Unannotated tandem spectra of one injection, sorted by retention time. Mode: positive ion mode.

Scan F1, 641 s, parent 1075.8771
171.0141=21 197.0119=18 213.0061=35 214.9861=24 229.0011=100 247.0110=26 281.1057=14 283.0847=16 601.4850=47 769.6727=33

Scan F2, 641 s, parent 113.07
113.0599=13 113.0714=69 113.0838=14 113.0904=92 113.1075=100

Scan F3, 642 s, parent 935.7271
247.1303=12 335.2174=17 565.3814=12 567.4030=11 639.4962=6 653.4753=23 655.4853=9 805.5942=17 847.6407=100 935.7313=44

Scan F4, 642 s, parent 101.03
101.0349=83 101.0713=100 101.0792=18 101.1077=25

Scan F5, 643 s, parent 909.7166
247.1300=13 335.2185=17 541.3834=12 565.3865=12 597.4832=9 613.4756=10 653.4747=16 669.5026=8 821.6248=100 909.7145=33

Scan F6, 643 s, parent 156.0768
110.0715=100 114.0664=11 139.0740=19 139.1225=3 156.0804=12

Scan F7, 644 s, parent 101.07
101.0349=63 101.0714=100 101.0792=15 101.1077=33

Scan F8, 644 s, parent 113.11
102.0696=2 113.1075=100

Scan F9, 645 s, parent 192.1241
109.0763=16 110.0715=39 111.0794=15 112.0871=17 134.0711=12 150.1021=18 151.0977=55 152.1053=20 175.0976=37 192.1237=100

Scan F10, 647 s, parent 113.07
113.0602=18 113.0712=70 113.0838=12 113.0905=95 113.1075=100

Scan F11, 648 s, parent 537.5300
281.2946=23 282.2787=100 299.3052=15

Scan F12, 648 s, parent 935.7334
247.1309=17 335.2198=15 565.3877=16 567.4042=14 623.4974=16 653.4752=23 655.4885=11 805.5900=9 847.6405=100 935.7313=26

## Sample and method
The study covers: Homo sapiens, Felis catus
Instrument: qExactive
Preparation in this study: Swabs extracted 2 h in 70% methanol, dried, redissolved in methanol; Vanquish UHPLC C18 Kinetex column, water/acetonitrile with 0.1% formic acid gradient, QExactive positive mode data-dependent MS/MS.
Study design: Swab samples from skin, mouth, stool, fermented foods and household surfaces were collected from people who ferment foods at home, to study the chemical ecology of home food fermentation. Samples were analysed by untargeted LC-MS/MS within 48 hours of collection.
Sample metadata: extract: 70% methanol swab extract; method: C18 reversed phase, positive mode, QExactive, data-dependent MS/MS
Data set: Fermentation Festival Samples GNPS
MassIVE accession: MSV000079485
